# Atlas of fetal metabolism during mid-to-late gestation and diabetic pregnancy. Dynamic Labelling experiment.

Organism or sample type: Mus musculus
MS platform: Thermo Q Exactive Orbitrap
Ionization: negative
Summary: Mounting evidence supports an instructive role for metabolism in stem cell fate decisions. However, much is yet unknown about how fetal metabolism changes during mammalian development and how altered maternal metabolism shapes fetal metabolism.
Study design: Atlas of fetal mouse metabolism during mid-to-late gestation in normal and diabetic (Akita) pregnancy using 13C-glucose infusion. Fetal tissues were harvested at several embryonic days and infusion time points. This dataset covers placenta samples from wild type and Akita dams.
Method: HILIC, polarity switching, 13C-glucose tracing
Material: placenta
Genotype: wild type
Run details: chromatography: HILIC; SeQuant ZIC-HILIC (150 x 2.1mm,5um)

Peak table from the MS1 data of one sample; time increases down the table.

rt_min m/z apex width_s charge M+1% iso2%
16.88 226.108 7.3e3 26 - - -
16.88 354.890 6.7e3 40 - - -
16.94 122.035 6.0e4 167 - - -
16.94 165.077 9.2e3 50 - - -
16.94 470.851 9.0e3 23 - - -
16.94 156.950 7.4e3 30 - - -
17.00 392.833 1.9e4 492 - - -
17.00 358.847 1.1e4 142 - - -
17.00 675.901 7.9e3 23 - - -
17.00 340.908 6.7e3 33 - - -
17.05 166.060 3.5e4 437 - - -
17.05 436.825 3.1e4 505 - - -
17.05 525.972 1.1e4 106 - - -
17.05 128.070 7.8e3 66 - - -
17.05 135.066 7.7e3 53 - - -
17.05 296.907 7.6e3 20 - - -
17.10 310.885 9.7e3 250 - - -
17.10 347.987 8.3e3 30 - - -
17.16 166.046 1.8e4 213 - - -
17.16 166.047 1.7e4 197 - - -
17.21 339.199 1.7e4 774 - - -
17.21 370.851 1.3e4 401 - - -
17.21 454.837 9.7e3 20 - - -
17.21 90.026 7.4e3 30 - - -
17.27 414.844 4.4e4 492 - - -
17.27 360.887 1.1e4 30 - - -
17.27 437.825 1.1e4 156 - - -
17.27 117.066 9.0e3 23 - - -
17.27 350.860 8.5e3 37 - - -
17.27 386.846 8.3e3 26 - - -
17.32 436.839 9.1e3 56 - - -
17.32 109.028 8.4e3 30 - - -
17.32 172.991 8.4e3 46 - - -
17.32 186.932 8.3e3 56 - - -
17.38 191.093 8.0e3 43 - - -
17.43 166.060 3.4e4 20 - - -
17.43 156.907 1.8e4 46 - - -
17.43 338.863 1.0e4 89 - - -
17.49 149.059 1.0e4 247 - - -
17.49 297.243 8.8e3 200 - - -
17.49 461.159 7.6e3 50 - - -
17.49 181.061 7.4e3 30 - - -
17.54 294.911 7.9e4 508 - - -
17.54 246.056 8.9e3 56 - - -
17.60 156.893 1.0e4 89 - - -
17.71 336.867 9.3e4 512 - - -
17.71 71.012 8.4e3 59 - - -
17.77 234.932 1.1e4 187 - - -
17.82 306.921 1.2e4 283 - - -
17.82 274.918 7.2e3 23 - - -
17.88 136.890 1.1e4 56 - - -
17.88 116.932 9.3e3 162 - - -
17.88 290.887 8.6e3 33 - - -
17.93 385.859 1.1e4 259 - - -
17.93 343.870 9.4e3 53 - - -
17.93 194.982 8.4e3 26 - - -
17.99 236.869 8.2e3 13 - - -
17.99 185.963 7.9e3 40 - - -
18.04 172.050 8.8e3 49 - - -
18.04 140.034 8.5e3 23 - - -
18.09 178.053 8.0e3 33 - - -
18.15 134.893 2.9e4 76 - - -
18.15 377.859 1.5e4 505 - - -
18.15 496.804 9.0e3 99 - - -
18.15 121.064 8.9e3 73 - - -
18.21 256.915 1.7e4 461 - - -
18.26 135.066 9.8e3 78 - - -
18.26 153.091 8.9e3 108 - - -
18.26 197.081 7.7e3 20 - - -
18.26 219.088 7.6e3 26 - - -
18.31 354.877 7.7e4 505 - - -
18.31 166.047 1.4e4 88 - - -
18.31 232.083 8.1e3 43 - - -
18.37 153.066 2.9e4 36 - - -
18.37 386.181 7.8e3 39 - - -
18.53 295.910 8.1e3 36 - - -
18.53 176.082 8.0e3 42 - - -
18.59 253.085 9.0e3 69 - - -
18.59 415.843 8.7e3 23 - - -
18.59 97.028 8.5e3 59 - - -
18.59 436.838 8.2e3 33 - - -
18.64 177.091 1.0e4 29 - - -
18.64 292.874 7.4e3 16 - - -
18.69 398.839 1.2e4 314 - - -
18.69 416.832 1.0e4 16 - - -
18.69 181.061 7.9e3 36 - - -
18.69 125.023 7.6e3 26 - - -
18.80 337.866 1.7e4 502 - - -
18.86 316.882 2.0e4 404 - - -
18.86 514.815 1.3e4 263 - - -
18.86 156.955 1.3e4 36 - - -
18.86 227.092 8.4e3 59 - - -
18.91 232.083 9.4e3 20 - - -
18.97 71.012 9.4e3 33 - - -
18.97 105.054 7.8e3 39 - - -
19.02 149.059 1.3e4 52 - - -
19.08 496.804 8.0e3 36 - - -
19.13 251.946 3.4e4 391 - - -
19.13 184.937 2.1e4 509 - - -
19.13 330.859 1.6e4 269 - - -
